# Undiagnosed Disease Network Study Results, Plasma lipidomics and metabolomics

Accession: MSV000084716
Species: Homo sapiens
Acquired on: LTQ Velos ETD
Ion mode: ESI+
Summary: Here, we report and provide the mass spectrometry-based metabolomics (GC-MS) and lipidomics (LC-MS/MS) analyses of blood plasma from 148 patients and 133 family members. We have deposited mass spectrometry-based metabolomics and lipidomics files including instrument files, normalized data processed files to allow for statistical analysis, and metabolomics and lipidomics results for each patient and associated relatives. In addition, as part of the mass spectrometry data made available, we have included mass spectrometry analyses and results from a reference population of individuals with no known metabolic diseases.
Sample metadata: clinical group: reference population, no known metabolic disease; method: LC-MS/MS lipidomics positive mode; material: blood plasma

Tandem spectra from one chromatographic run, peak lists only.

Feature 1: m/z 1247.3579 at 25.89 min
strong (>30%): 1230.049 931.316 1046.895 1162.705 657.666 1201.027 1127.124 1211.889 791.542 1210.195 948.956 741.820 1077.551 900.996 873.932 1214.787 529.299 948.138

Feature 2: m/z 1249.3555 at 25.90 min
strong (>30%): 1231.212 1190.086 1191.373 1118.983 991.820 1192.286 1189.286 994.203 1212.911 1199.261 1161.377 677.590
medium (5-30%): 1207.511 930.011 281.320 1187.352 825.040 1137.337

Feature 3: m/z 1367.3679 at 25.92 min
strong (>30%): 429.098 355.094 1335.325 505.098 430.199 503.273 431.248 341.023 607.247 905.492
medium (5-30%): 356.105 357.110 311.160 371.203 831.481 1308.257 1336.517 979.523

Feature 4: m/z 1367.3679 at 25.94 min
strong (>30%): 237.079
medium (5-30%): 238.079 223.063 225.043 299.059 311.097
weak (<5%): 359.030 355.071 149.045 1006.731 207.033 112.083 190.135 281.055 159.203 1100.769 206.135 1260.966

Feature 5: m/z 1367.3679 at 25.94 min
strong (>30%): 1334.177 429.127 355.097 503.088 311.099 608.249 341.032 430.147
medium (5-30%): 281.065 829.123 904.352 356.022 1307.115 1349.371 607.294 1335.410 978.298 1333.174

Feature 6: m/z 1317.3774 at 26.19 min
strong (>30%): 1299.219 1214.651 1254.626 1013.893 976.956 1285.388 1176.304 1281.720 1257.581 1229.003 705.719 1015.212 1262.154 819.624 724.578 987.635 1260.236 1216.475

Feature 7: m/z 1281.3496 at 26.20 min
strong (>30%): 225.043 281.050 221.085 149.045 299.062 239.096 357.067 343.016 355.069 341.017 360.025 283.046 287.007 300.065 226.043 359.030 282.054 342.018

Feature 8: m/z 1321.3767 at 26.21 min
strong (>30%): 1233.216 1261.726 298.992 1231.011 960.836
medium (5-30%): 521.333 872.713 847.492 1206.022 1265.220 1288.046 1233.850 839.837 1055.135 952.672 1303.689 1039.820 1192.791

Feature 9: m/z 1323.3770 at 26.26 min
strong (>30%): 1263.331 1305.151 1274.233 1306.077 1135.250 996.970 1238.611 1235.245 1236.458 1223.369
medium (5-30%): 1079.895 1287.193 1266.662 837.827 1264.995 1293.001 1288.030 1265.764

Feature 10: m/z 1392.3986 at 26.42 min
strong (>30%): 1375.220 1333.385 1376.040 1356.889 1298.042 1334.608 853.896
medium (5-30%): 1096.870 1307.721 1081.054 1349.940 1365.037 1335.419 1202.602 815.524 877.821 1306.302 1308.981

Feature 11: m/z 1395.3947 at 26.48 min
strong (>30%): 963.774 1143.871 474.176 1124.210 756.735 1294.873 1363.273 1121.544 857.445 965.077 817.730 1206.833
medium (5-30%): 1356.057 952.141 1042.198 1344.131 1334.293 1377.848

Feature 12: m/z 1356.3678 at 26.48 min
strong (>30%): 431.106 357.070 430.160 356.056 355.137 429.050 432.165 505.166 358.053 433.096 281.049 504.154 507.132 343.081 359.081 506.139
medium (5-30%): 341.075 282.083

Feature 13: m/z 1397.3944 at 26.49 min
strong (>30%): 1296.917 1361.279 1379.373 1267.416 1348.496 1337.612 1004.871 741.199
medium (5-30%): 1194.748 1380.705 1315.589 1222.931 1050.305 1340.057 866.597 954.832 490.005 1254.621

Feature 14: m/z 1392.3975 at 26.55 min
strong (>30%): 1377.308 1340.542 1308.994 1376.446 1309.959 1008.949 1278.266 1389.861 1115.760 1329.200 1351.240 1357.620 515.866 1209.271 1260.137 1292.855 1331.948
medium (5-30%): 1075.599

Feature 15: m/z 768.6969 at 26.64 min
strong (>30%): 468.501 469.466 750.869 551.567 523.523 550.582 522.511 467.464 751.727 495.502
medium (5-30%): 494.510 579.608 497.518 496.509 578.601 521.537 549.524 493.498

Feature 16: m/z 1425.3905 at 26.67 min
strong (>30%): 149.045 221.084 281.051 225.043 299.061 341.017 285.009 359.028 355.070 239.095
medium (5-30%): 300.062 400.983 356.070 266.999 342.018 226.043 344.977 282.052

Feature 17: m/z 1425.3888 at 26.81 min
strong (>30%): 355.063 429.085 430.150 503.165 340.997
medium (5-30%): 356.068 431.114 357.096 504.191 415.169 342.035 505.059 325.077 1409.539 343.037 327.032 577.278 369.125

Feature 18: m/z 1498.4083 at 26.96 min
strong (>30%): 429.235 355.164 503.075
medium (5-30%): 341.055 1464.589 1480.583 1465.426 359.118 369.141 339.052
weak (<5%): 1481.471 428.231 577.232 325.947 327.080 1479.335 415.140 345.085

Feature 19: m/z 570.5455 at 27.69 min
strong (>30%): 272.317 225.214
medium (5-30%): 299.298 328.359 496.581 271.300 135.174 137.111
weak (<5%): 121.108

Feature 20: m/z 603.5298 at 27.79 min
strong (>30%): 265.320 320.318 319.328 546.617 528.585 266.330 339.390 321.335
medium (5-30%): 529.589 340.386 135.178 510.568 584.616 246.307 245.287 547.590 338.351 322.362

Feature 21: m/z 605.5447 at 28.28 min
strong (>30%): 605.546
weak (<5%): 530.629 340.404 322.394 267.334 320.381 341.384 319.378 548.638 531.620 263.304 323.395 342.386 529.805

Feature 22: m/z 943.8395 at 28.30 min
strong (>30%): 925.807 943.846 926.950
medium (5-30%): 644.622 643.605 645.794 621.649 577.567 575.617 602.726 907.613 646.751 885.849 655.702 592.859
weak (<5%): 687.633 882.997 605.561

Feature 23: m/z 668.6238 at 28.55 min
strong (>30%): 370.427 371.361 369.369
medium (5-30%): 283.272 650.664 651.559
weak (<5%): 632.407 610.149 608.548

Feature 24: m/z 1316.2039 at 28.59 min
strong (>30%): 1316.207 1299.343
medium (5-30%): 1297.472 1298.245 1308.136 1154.265 975.147 855.131 1226.011 1284.401 1219.151 1280.977 1159.472 1272.521 1258.378 571.600 1225.054 1129.241

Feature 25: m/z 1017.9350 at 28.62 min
strong (>30%): 369.339 649.641
medium (5-30%): 647.641 493.478 565.529
weak (<5%): 729.707 369.941 737.745 243.272 661.673 287.283 259.232 741.715 635.681

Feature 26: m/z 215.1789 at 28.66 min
strong (>30%): 159.114 187.127 133.073 173.223 119.068 145.091 121.057
medium (5-30%): 105.075 147.050 131.146 81.084 93.109
weak (<5%): 59.053 168.793

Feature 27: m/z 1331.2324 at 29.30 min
strong (>30%): 1313.154 673.760 680.635 1243.258 1271.164 1107.032 1087.316 1273.923
medium (5-30%): 1273.057 1071.611 1313.877 1299.020 1191.387 918.357 1284.708 653.611 1210.854 1098.944

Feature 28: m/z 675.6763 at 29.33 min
strong (>30%): 306.294 305.261 307.269
weak (<5%): 371.413 658.597 657.795

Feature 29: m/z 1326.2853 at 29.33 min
strong (>30%): 1249.956 1171.740 674.874 673.873 1308.666 789.067 595.384 970.758 675.878 834.837 689.402 1208.023 952.839
medium (5-30%): 883.709 1191.868 959.777 1269.275 575.742

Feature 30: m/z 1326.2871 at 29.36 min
strong (>30%): 673.766 1308.147 1140.394 905.811 1250.414 675.742
medium (5-30%): 1043.054 564.385 1310.337 1043.864 1313.708 777.686 942.400 1270.306 674.756 1263.132 1252.708 1281.623

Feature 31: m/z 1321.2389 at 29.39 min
strong (>30%): 1303.186 1261.027 1090.163 1284.605 815.793 669.748 1263.457 623.772 443.225 1276.272
medium (5-30%): 437.708 1217.258 1201.762 889.697 1121.173 1272.185 636.758 924.626

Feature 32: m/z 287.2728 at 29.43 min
strong (>30%): 175.132 203.192 231.213 161.129 135.117 189.178 191.176 217.205 205.183
medium (5-30%): 147.122 149.152 121.160 109.087 95.102 123.129 81.105 259.203 245.262

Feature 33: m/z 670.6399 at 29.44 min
strong (>30%): 652.604 653.534 303.293 371.412 370.414
medium (5-30%): 311.349 425.265 369.305 283.234 610.537 541.466 612.424 312.364 594.495 583.370 635.608 611.555 613.277

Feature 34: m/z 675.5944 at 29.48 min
strong (>30%): 675.596 305.245 306.248
medium (5-30%): 370.354 307.251 369.351
weak (<5%): 371.357 161.132 147.117 135.117 149.133 109.101 175.148

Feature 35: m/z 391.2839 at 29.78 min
strong (>30%): 148.969 280.115 150.000 279.057 374.237
medium (5-30%): 113.083 375.170 167.006 262.178 114.152 168.009 332.270 71.080 357.217 261.092 333.992 335.081 356.119

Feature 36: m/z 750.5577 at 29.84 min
strong (>30%): 732.764 283.264 253.142 114.004 116.028 121.104 164.008 147.118 582.195 659.906 237.835 267.952 652.387 295.136 122.902 94.911

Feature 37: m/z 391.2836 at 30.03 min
strong (>30%): 149.025 280.142 279.098 149.999
medium (5-30%): 375.204 374.348 167.052 71.103 332.113 114.149 373.736 262.118 357.231 261.123 333.251 168.081 195.186 329.034

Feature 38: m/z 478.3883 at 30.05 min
strong (>30%): 478.392 461.268 460.424
medium (5-30%): 419.249 418.245 459.772 421.268 443.315 420.281 391.251 392.961 417.291 404.453 433.417 442.349 469.682 435.287
weak (<5%): 415.389

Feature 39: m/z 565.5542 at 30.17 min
strong (>30%): 547.487 548.443 309.387 505.325 281.257 507.240
medium (5-30%): 477.368 297.358 503.267 435.260 483.161 521.133 506.310 530.226 529.155 169.165 451.218 519.465

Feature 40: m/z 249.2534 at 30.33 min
strong (>30%): 132.117
medium (5-30%): 118.112 231.159
weak (<5%): 189.114

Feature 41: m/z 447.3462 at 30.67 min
strong (>30%): 290.147 141.110 289.055 142.096
medium (5-30%): 85.096 308.195 99.124 430.296 431.214 307.190 388.153 413.273 86.092 100.094 148.989 390.288 318.026
weak (<5%): 389.106

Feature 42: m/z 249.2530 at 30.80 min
strong (>30%): 132.120
medium (5-30%): 118.099 231.120
weak (<5%): 203.126 207.104 189.141

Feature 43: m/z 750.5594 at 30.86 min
strong (>30%): 283.261 732.766 479.069 690.538 655.994 397.459 95.086 120.952 288.732 538.094 249.993 375.224 715.831 198.172

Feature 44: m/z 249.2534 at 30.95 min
strong (>30%): 132.140 118.114
medium (5-30%): 231.146
weak (<5%): 189.180

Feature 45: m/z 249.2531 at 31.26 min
strong (>30%): 132.126 118.132
medium (5-30%): 231.148
weak (<5%): 189.230 203.219 191.160

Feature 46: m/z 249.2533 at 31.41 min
strong (>30%): 132.107
medium (5-30%): 118.127 231.163
weak (<5%): 189.069 207.140

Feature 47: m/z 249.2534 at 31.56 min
strong (>30%): 132.100
medium (5-30%): 118.115 231.160

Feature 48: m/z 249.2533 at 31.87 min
strong (>30%): 132.137
medium (5-30%): 118.120 231.190
weak (<5%): 189.226

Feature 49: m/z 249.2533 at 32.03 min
strong (>30%): 132.116
medium (5-30%): 118.140 231.146
weak (<5%): 207.130 191.158

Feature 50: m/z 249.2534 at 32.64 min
strong (>30%): 132.109
medium (5-30%): 118.132 231.155
weak (<5%): 189.081

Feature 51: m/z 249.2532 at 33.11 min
strong (>30%): 132.079
medium (5-30%): 118.096 231.125

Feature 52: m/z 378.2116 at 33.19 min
strong (>30%): 319.163 360.257 360.218 317.143 99.044 360.129 257.833 270.819 208.063 137.095 242.934 290.249 129.895 330.788 122.043

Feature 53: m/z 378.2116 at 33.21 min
strong (>30%): 360.148 361.170 318.243
medium (5-30%): 319.170 248.156 334.297 292.964 99.137 332.239 320.067 113.126 337.017 111.063 278.042 336.263 333.240 343.288 195.226

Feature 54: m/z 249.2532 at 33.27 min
strong (>30%): 132.130
medium (5-30%): 118.131 231.153

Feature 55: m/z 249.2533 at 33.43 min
strong (>30%): 132.111
medium (5-30%): 231.154
weak (<5%): 189.120 203.113

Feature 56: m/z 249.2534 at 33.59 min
strong (>30%): 132.091
medium (5-30%): 118.115 231.145
weak (<5%): 189.128 203.237 207.197

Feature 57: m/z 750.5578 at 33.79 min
strong (>30%): 283.262 732.769 270.020 660.693 413.442 144.899 558.528 397.767 258.303 541.100

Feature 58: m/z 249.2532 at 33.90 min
strong (>30%): 132.112
medium (5-30%): 118.134 231.182
weak (<5%): 191.053

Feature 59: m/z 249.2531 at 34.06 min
strong (>30%): 132.132
medium (5-30%): 118.127 231.102
